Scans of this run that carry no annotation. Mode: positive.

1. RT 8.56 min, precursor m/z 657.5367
Other peaks at m/z 654.931, 654.443, 631.436, 403.238, 399.213, 371.240, 317.171, 131.081.
Main peaks at m/z 402.233, 401.230.

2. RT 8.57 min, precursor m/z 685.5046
Main peaks at m/z 685.509, 683.474, 619.426, 429.256, 403.233, 403.201, 402.238, 401.232, 361.237, 341.198.

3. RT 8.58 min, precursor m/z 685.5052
Main peaks at m/z 683.482, 620.430, 619.435, 432.286, 431.283, 431.235, 429.257, 427.245, 403.243, 401.225.

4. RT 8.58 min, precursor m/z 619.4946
Other peaks at m/z 617.929, 615.951, 582.888, 573.383, 333.170, 307.193, 210.113.
Main peaks at m/z 617.438, 334.169, 209.077.

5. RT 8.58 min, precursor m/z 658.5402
Other peaks at m/z 655.935, 429.278, 403.237, 402.232, 365.132, 214.155.
Main peaks at m/z 655.491, 655.451, 401.228, 173.155.

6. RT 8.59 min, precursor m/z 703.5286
Other peaks at m/z 670.963, 430.909, 417.219, 365.131, 362.926.
Main peaks at m/z 701.494, 670.470, 669.965, 669.464, 226.952.

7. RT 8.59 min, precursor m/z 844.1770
Main peaks at m/z 842.581, 841.610, 841.571, 840.605, 727.496, 687.468, 430.919, 365.136, 259.154, 184.081.

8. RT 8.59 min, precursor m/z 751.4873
Other peaks at m/z 749.521, 749.004, 748.512, 713.386, 685.441, 669.465.
Main peaks at m/z 712.377, 711.376, 710.381, 709.379.

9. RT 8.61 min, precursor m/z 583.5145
Main peaks at m/z 451.257, 427.299, 341.192, 329.202, 327.190, 301.181, 252.899, 229.162, 172.219, 133.097.

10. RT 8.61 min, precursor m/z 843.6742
Main peaks at m/z 841.594, 841.352, 841.085, 839.592, 727.767, 567.888, 411.361, 362.921, 265.961, 226.962.

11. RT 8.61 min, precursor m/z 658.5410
Other peaks at m/z 656.465, 655.489, 655.440, 551.320, 485.340, 214.153, 173.152.
Main peaks at m/z 429.279, 402.235, 401.229.

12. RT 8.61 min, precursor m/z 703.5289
Other peaks at m/z 670.968, 663.454, 607.388, 430.915, 362.926.
Main peaks at m/z 701.496, 670.467, 669.966, 669.465, 226.950.

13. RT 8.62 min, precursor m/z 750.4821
Other peaks at m/z 695.341, 694.351, 653.316, 331.143.
Main peaks at m/z 712.385, 711.380, 710.381, 709.378, 693.351, 685.430.

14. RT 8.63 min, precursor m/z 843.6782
Main peaks at m/z 843.689, 841.721, 841.597, 840.580, 566.897, 430.911, 265.964, 226.953, 177.025, 129.988.

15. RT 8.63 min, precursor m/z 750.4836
Other peaks at m/z 748.530, 695.349, 694.359, 686.433, 685.428.
Main peaks at m/z 712.387, 711.380, 710.383, 709.380, 693.351.

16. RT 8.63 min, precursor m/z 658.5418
Other peaks at m/z 115.109.
Main peaks at m/z 655.501, 607.389, 551.320, 495.263, 412.365, 411.360, 402.237, 401.230, 173.154.

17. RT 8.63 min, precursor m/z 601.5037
Other peaks at m/z 601.499, 599.431, 319.190, 315.155, 277.147, 226.960, 197.984, 158.963.
Main peaks at m/z 318.175, 317.172.

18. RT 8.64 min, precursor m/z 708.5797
Main peaks at m/z 705.514, 663.444, 608.396, 607.392, 551.327, 496.265, 495.267, 439.204, 383.145, 365.133.

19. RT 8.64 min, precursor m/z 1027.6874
Other peaks at m/z 1027.683, 1024.671, 686.443, 685.436, 367.181, 367.140, 265.965.
Main peaks at m/z 366.139, 365.136.

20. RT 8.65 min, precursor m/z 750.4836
Other peaks at m/z 713.387, 695.338, 685.426, 388.214.
Main peaks at m/z 712.382, 711.381, 710.382, 709.377, 694.348, 693.346.

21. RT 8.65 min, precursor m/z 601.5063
Other peaks at m/z 601.499, 599.432, 557.341, 347.219, 272.321, 165.189, 137.102, 85.965.
Main peaks at m/z 318.177, 317.171.

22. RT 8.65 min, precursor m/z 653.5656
Other peaks at m/z 651.493, 650.471, 628.428, 458.054, 439.307, 409.283, 402.241, 397.719, 241.102.
Main peaks at m/z 401.231.

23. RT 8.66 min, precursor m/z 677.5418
Main peaks at m/z 675.568, 675.498, 674.514, 648.004, 366.147, 365.138, 347.213, 267.115, 249.109, 207.869.

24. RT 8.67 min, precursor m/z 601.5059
Other peaks at m/z 599.418, 319.191, 318.173, 291.159.
Main peaks at m/z 317.172.

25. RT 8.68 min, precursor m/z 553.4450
Other peaks at m/z 551.464, 383.284, 381.789, 316.170, 315.175, 286.967, 263.200, 142.937.
Main peaks at m/z 314.181, 313.178.

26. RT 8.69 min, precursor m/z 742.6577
Main peaks at m/z 740.542, 739.519, 685.427, 562.501, 485.292, 401.236, 263.258, 262.254, 250.249, 133.106.

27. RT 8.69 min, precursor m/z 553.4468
Other peaks at m/z 551.453, 550.631, 315.181, 314.327, 310.342, 299.178, 263.209, 263.200.
Main peaks at m/z 314.184, 313.179.

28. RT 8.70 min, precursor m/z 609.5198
Main peaks at m/z 607.454, 606.438, 536.545, 458.314, 450.210, 441.306, 267.162, 197.078, 161.135, 159.117.

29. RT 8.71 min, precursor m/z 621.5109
Other peaks at m/z 621.511, 550.308, 129.986.
Main peaks at m/z 619.451, 618.445, 554.387, 553.395, 313.177, 211.094, 209.081.

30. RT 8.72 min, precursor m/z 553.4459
Other peaks at m/z 550.676, 519.871, 315.203, 299.372, 264.291, 263.223, 160.863.
Main peaks at m/z 551.410, 314.213, 313.206.

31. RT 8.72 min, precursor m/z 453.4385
Main peaks at m/z 451.257, 431.162, 378.429, 366.954, 341.151, 262.110, 184.910, 153.908, 135.089, 121.018.

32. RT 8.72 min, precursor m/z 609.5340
Main peaks at m/z 607.557, 607.500, 606.556, 606.486, 590.776, 457.437, 329.275, 267.206, 265.985, 211.116.

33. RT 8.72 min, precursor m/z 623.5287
Other peaks at m/z 620.504, 433.378, 211.110, 208.825, 152.957, 107.092.
Main peaks at m/z 621.499.

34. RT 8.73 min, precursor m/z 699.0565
Main peaks at m/z 697.533, 696.536, 696.026, 695.534, 670.038, 430.948, 417.258, 362.954, 287.118, 226.970.

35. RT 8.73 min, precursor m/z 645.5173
Other peaks at m/z 642.540, 641.557, 389.265, 361.223, 345.233.
Main peaks at m/z 645.513, 643.542, 643.484, 234.099, 233.094.

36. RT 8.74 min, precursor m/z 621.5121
Other peaks at m/z 585.577, 339.336, 183.119, 119.094.
Main peaks at m/z 619.505, 434.379, 433.376, 211.112, 210.102, 209.097.

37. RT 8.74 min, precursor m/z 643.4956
Other peaks at m/z 641.013, 361.228, 334.202, 333.194, 234.100, 199.175, 191.111, 159.141.
Main peaks at m/z 641.542, 233.095.

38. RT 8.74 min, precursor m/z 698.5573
Main peaks at m/z 697.026, 696.850, 696.539, 696.522, 695.532, 430.959, 417.258, 415.278, 362.953, 226.971.

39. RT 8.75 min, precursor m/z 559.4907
Other peaks at m/z 557.484, 411.380, 401.255, 335.894, 276.195, 275.286, 273.168, 261.175, 229.206.
Main peaks at m/z 275.186.

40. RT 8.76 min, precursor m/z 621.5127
Main peaks at m/z 619.450, 618.454, 519.401, 434.353, 433.343, 412.369, 341.215, 212.100, 211.096, 165.093.

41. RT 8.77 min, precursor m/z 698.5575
Main peaks at m/z 696.655, 695.980, 695.549, 633.462, 430.922, 419.254, 417.225, 362.929, 359.287, 226.952.

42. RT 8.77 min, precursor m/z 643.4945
Other peaks at m/z 641.488, 640.955, 640.485, 385.227, 333.171, 234.082, 233.119, 129.988, 122.068.
Main peaks at m/z 233.077.

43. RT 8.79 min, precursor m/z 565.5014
Main peaks at m/z 563.492, 563.424, 562.406, 486.330, 442.017, 321.123, 227.968, 226.951, 182.824, 158.964.

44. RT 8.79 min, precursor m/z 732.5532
Other peaks at m/z 730.532, 699.995, 698.569, 362.935, 265.962.
Main peaks at m/z 729.534, 699.492, 698.990, 698.490, 226.950.

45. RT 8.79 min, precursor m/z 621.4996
Other peaks at m/z 377.223, 210.054, 91.053.
Main peaks at m/z 621.502, 619.548, 619.454, 618.422, 363.224, 361.247, 216.926.

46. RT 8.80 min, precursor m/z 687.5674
Other peaks at m/z 685.939, 231.192.
Main peaks at m/z 685.498, 685.436, 684.484, 683.965, 590.419, 431.272, 402.236, 401.230.

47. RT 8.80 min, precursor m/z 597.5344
Main peaks at m/z 595.425, 594.442, 411.362, 343.227, 343.191, 317.172, 199.144, 161.101, 140.083, 135.133.

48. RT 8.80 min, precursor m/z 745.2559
Main peaks at m/z 743.535, 742.545, 742.510, 741.517, 715.803, 709.387, 544.504, 265.962, 262.249, 226.952.

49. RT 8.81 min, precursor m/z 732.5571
Other peaks at m/z 732.553, 731.009, 700.491, 699.993, 226.948.
Main peaks at m/z 730.540, 729.521, 699.491, 698.987, 698.486.

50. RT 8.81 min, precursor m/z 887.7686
Main peaks at m/z 885.594, 885.531, 883.661, 817.528, 632.447, 419.237, 365.133, 226.951, 225.128, 216.922.

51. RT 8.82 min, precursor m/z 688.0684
Main peaks at m/z 686.478, 686.139, 686.007, 685.499, 685.433, 684.464, 401.232, 265.959, 231.196, 173.154.

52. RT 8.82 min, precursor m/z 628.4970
Main peaks at m/z 626.463, 625.461, 608.052, 575.490, 469.845, 426.958, 346.213, 345.203, 317.170, 293.700.

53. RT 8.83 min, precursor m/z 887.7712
Main peaks at m/z 885.642, 884.610, 632.407, 631.404, 630.406, 627.398, 529.294, 271.920, 226.948, 158.960.

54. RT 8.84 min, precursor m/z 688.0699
Main peaks at m/z 686.471, 686.132, 685.493, 685.433, 429.288, 401.226, 345.207, 214.153, 185.137, 173.155.

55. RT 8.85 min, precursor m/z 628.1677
Main peaks at m/z 626.472, 625.929, 596.952, 579.384, 574.383, 347.220, 345.202, 227.962, 209.086, 161.132.

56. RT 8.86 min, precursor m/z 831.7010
Main peaks at m/z 829.676, 829.638, 828.756, 828.622, 802.148, 714.455, 690.054, 689.544, 226.972, 158.972.

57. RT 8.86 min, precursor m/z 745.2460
Main peaks at m/z 743.625, 742.597, 741.641, 712.525, 709.443, 489.323, 486.341, 485.323, 265.989, 226.968.

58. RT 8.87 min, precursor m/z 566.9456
Other peaks at m/z 563.914, 498.321, 379.268, 333.230, 327.250, 257.134.
Main peaks at m/z 564.476, 563.482, 226.968, 158.979.

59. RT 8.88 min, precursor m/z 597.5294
Other peaks at m/z 595.967, 595.105, 594.469, 443.379, 317.201, 291.188, 211.162, 109.133.
Main peaks at m/z 597.522, 595.462.

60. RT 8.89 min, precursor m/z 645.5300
Main peaks at m/z 643.510, 578.557, 576.543, 361.227, 359.232, 335.205, 334.201, 333.193, 315.182, 233.095.

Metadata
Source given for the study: LapTop
MS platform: maXis
Study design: 47 runs from 96-well plate positions, measured on a maXis instrument.
Title: LapTop v2
